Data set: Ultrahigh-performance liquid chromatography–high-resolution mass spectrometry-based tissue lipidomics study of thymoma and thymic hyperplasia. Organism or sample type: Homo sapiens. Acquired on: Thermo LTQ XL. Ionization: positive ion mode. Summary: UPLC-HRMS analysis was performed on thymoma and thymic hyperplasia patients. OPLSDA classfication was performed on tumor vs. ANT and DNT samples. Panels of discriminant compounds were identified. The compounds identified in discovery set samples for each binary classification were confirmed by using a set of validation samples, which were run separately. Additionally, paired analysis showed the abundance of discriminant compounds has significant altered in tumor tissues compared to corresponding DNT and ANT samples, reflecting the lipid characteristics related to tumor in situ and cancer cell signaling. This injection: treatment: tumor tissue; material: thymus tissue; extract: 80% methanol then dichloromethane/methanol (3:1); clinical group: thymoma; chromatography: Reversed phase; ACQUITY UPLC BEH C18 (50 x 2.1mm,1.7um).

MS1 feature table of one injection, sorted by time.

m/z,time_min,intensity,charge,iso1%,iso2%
488.393,2.73,1.3e5,1,17,2
283.299,2.73,1.2e5,1,13,-
241.252,2.73,1.1e5,1,12,-
132.101,2.73,9.5e4,-,-,-
500.419,2.73,3.1e4,1,22,-
177.033,2.74,1.0e5,-,-,-
113.107,2.76,9.2e4,-,-,-
266.284,2.78,5.0e4,1,13,-
429.404,2.78,3.1e4,-,-,-
309.315,2.78,2.7e4,1,12,-
774.562,2.84,2.2e4,1,39,12
475.356,2.86,4.1e4,1,16,-
372.292,2.86,1.9e4,-,-,-
383.362,2.87,3.9e4,1,16,-
330.336,2.87,2.6e4,-,-,-
713.620,2.87,1.9e4,1,52,10
772.545,2.87,1.8e4,1,51,-
111.091,2.89,6.5e4,-,-,-
132.076,2.89,2.8e4,-,-,-
360.323,2.91,9.9e4,1,11,-
146.165,2.91,9.5e4,1,4,-
142.026,2.91,6.5e4,-,-,-
697.656,2.91,3.8e4,1,35,9
623.642,2.91,3.3e4,1,43,8
355.367,2.93,1.1e5,1,11,-
132.101,2.93,1.0e5,-,-,-
312.325,2.93,8.8e4,1,16,-
606.447,2.96,1.7e4,1,28,-
311.305,3.00,4.3e4,1,11,-
580.431,3.00,1.6e4,1,29,-
383.398,3.01,3.4e4,1,16,-
560.501,3.05,1.8e4,1,37,-
113.107,3.11,9.9e4,-,-,-
162.112,3.13,1.0e5,-,-,-
118.086,3.13,8.4e4,-,-,-
115.122,3.13,7.2e4,-,-,-
642.435,3.20,1.4e5,1,27,5
111.091,3.28,7.6e4,-,-,-
698.496,3.33,2.9e4,1,33,9
184.073,3.35,1.1e5,-,-,-
177.033,3.35,1.0e5,-,-,-
118.086,3.35,9.2e4,-,-,-
174.160,3.35,7.6e4,-,-,-
115.122,3.35,7.5e4,-,-,-
536.501,3.35,5.0e4,-,-,-
139.122,3.35,3.4e4,1,3,-
117.138,3.35,3.1e4,-,-,-
488.393,3.39,4.8e4,1,16,-
434.374,3.41,3.5e4,1,15,-
328.302,3.43,7.0e4,1,14,3
113.107,3.45,1.0e5,-,-,-
130.158,3.45,2.1e4,-,-,-
113.107,3.50,1.0e5,-,-,-
116.106,3.50,1.9e4,-,-,-
177.033,3.52,1.0e5,-,-,-
111.091,3.52,7.4e4,-,-,-
145.169,3.52,6.0e4,-,-,-
125.107,3.56,2.5e4,-,-,-
132.101,3.58,8.1e4,-,-,-
115.122,3.60,7.4e4,-,-,-
650.472,3.62,1.8e4,1,32,8
177.033,3.66,1.0e5,-,-,-
250.955,3.68,4.3e4,-,-,-
240.268,3.72,2.4e4,1,9,-
143.154,3.72,1.5e4,-,-,-
184.180,3.73,2.2e4,-,-,-
592.468,3.75,1.3e5,1,21,3
132.101,3.75,8.1e4,-,-,-
146.165,3.75,5.4e4,-,-,-
556.528,3.75,4.6e4,1,23,4
836.542,3.79,9.6e4,1,33,8
177.034,3.81,9.6e4,1,4,-
296.330,3.81,2.7e4,1,13,-
566.452,3.81,2.2e4,1,22,-
776.519,3.83,1.7e4,1,44,9
111.091,3.85,7.6e4,-,-,-
115.122,3.85,6.9e4,-,-,-
548.405,3.85,2.9e4,1,22,-
132.101,3.87,8.4e4,-,-,-
269.283,3.88,5.8e4,1,11,-
279.159,3.88,5.6e4,-,-,-
311.330,3.90,8.1e4,1,14,-
171.149,3.90,4.0e4,-,-,-
177.033,3.94,1.1e5,-,-,-
132.101,3.96,8.5e4,-,-,-
113.107,4.07,9.1e4,-,-,-
776.577,4.07,1.6e4,1,45,-
492.460,4.07,1.4e4,1,20,-
174.160,4.09,7.9e4,-,-,-
100.111,4.09,2.1e4,-,-,-
774.561,4.11,1.4e4,1,61,-
448.390,4.15,1.1e5,-,-,-
492.439,4.16,5.9e4,1,20,3
447.381,4.18,2.5e4,-,-,-
132.101,4.20,8.7e4,-,-,-
118.086,4.20,8.4e4,-,-,-
115.122,4.20,6.6e4,-,-,-
449.392,4.20,2.0e4,1,16,-
177.033,4.22,1.1e5,-,-,-
762.526,4.22,3.9e4,1,30,9
886.556,4.22,2.6e4,1,45,15
324.216,4.22,2.5e4,1,12,-
838.556,4.22,2.4e4,1,42,20
862.556,4.22,1.9e4,-,-,-
384.346,4.24,3.4e4,-,-,-
367.335,4.26,9.1e4,1,19,-
476.408,4.26,8.1e4,1,20,-
431.351,4.26,7.7e4,1,14,-
115.122,4.26,6.9e4,-,-,-
752.520,4.26,5.0e4,1,37,8
123.055,4.29,4.6e4,-,-,-
800.576,4.29,1.8e4,1,44,-
174.160,4.31,8.6e4,-,-,-
437.343,4.31,1.5e4,-,-,-
828.552,4.33,1.1e5,1,39,8
145.169,4.33,6.6e4,-,-,-
358.367,4.33,2.5e4,1,18,-
530.345,4.33,1.7e4,-,-,-
512.466,4.40,1.7e4,-,-,-
512.460,4.40,1.7e4,1,29,-
132.101,4.43,8.7e4,-,-,-
513.519,4.43,2.5e4,-,-,-
121.122,4.47,1.0e5,-,-,-
512.538,4.47,2.1e4,1,27,-
862.556,4.47,2.0e4,1,55,15
512.471,4.47,1.9e4,-,-,-
826.592,4.47,1.6e4,1,45,-
924.555,4.47,1.4e4,1,61,-
878.566,4.48,4.8e4,1,58,12
448.434,4.54,1.4e4,1,22,-
702.505,4.57,1.2e5,1,27,5
116.143,4.59,3.2e4,-,-,-
113.107,4.61,8.8e4,-,-,-
177.033,4.62,9.9e4,-,-,-
436.341,4.64,8.4e4,-,-,-
429.404,4.68,8.9e4,1,15,2
145.169,4.68,5.9e4,-,-,-
814.558,4.71,1.1e5,1,35,6
113.107,4.73,9.3e4,-,-,-
900.557,4.73,4.0e4,1,38,11
103.111,4.79,2.1e4,-,-,-
726.527,4.79,1.6e4,1,51,-
121.122,4.82,8.6e4,-,-,-
113.107,4.82,8.2e4,-,-,-
819.561,4.88,1.4e4,1,60,13
880.583,4.89,1.0e5,1,46,11
428.363,4.91,2.0e4,1,17,-
876.556,4.95,1.5e4,1,59,14
812.541,4.96,4.4e4,1,37,-
686.555,5.00,1.2e5,1,29,5
658.523,5.02,3.2e4,1,32,5
574.533,5.03,5.7e4,1,35,6
864.570,5.03,1.9e4,1,54,-
584.559,5.12,2.7e4,1,37,-
620.499,5.12,1.8e4,1,34,-
812.521,5.16,3.6e4,1,44,14
1169.711,5.16,2.1e4,1,67,23
830.527,5.16,1.7e4,-,-,-
526.517,5.16,1.4e4,1,46,-
840.571,5.19,2.9e4,1,56,13
788.542,5.21,1.5e5,1,36,6
594.484,5.21,7.5e4,1,20,-
268.299,5.21,4.5e4,1,13,-
852.547,5.21,1.4e4,1,38,-
754.505,5.21,1.4e4,1,44,-
795.562,5.22,7.0e4,1,44,10
754.565,5.22,1.4e4,1,28,-
830.608,5.24,3.2e4,1,45,18
830.640,5.24,1.5e4,1,42,-
764.543,5.25,1.3e5,1,33,7
762.505,5.25,5.6e4,1,45,-
102.091,5.30,3.6e4,-,-,-
445.366,5.32,2.5e4,-,-,-
726.529,5.34,1.1e5,1,41,-
818.586,5.35,2.5e4,1,57,-
882.598,5.35,2.2e4,1,55,20
860.562,5.35,2.2e4,1,47,-
742.535,5.35,2.1e4,1,41,-
840.587,5.37,6.6e4,1,48,12
880.581,5.37,5.7e4,1,57,-
774.563,5.37,1.7e4,1,49,-
734.565,5.37,1.6e4,1,46,-
781.519,5.38,2.4e4,-,-,-
196.862,5.38,1.9e4,-,-,-
730.470,5.40,1.7e4,-,-,-
780.479,5.42,2.2e4,1,40,-
780.520,5.43,6.7e4,-,-,-
780.593,5.43,5.1e4,-,-,-
780.624,5.43,2.9e4,1,49,-
781.584,5.43,2.8e4,-,-,-
780.490,5.43,2.8e4,1,48,-
780.504,5.43,2.5e4,1,47,-
780.611,5.43,1.9e4,1,54,-
324.216,5.43,1.4e4,-,-,-
752.519,5.46,1.9e4,1,55,-
792.552,5.48,1.5e5,1,39,7
806.486,5.49,5.0e4,1,47,-
1168.293,5.49,1.5e4,-,-,-
730.515,5.51,4.3e4,1,44,-
807.467,5.51,1.5e4,-,-,-
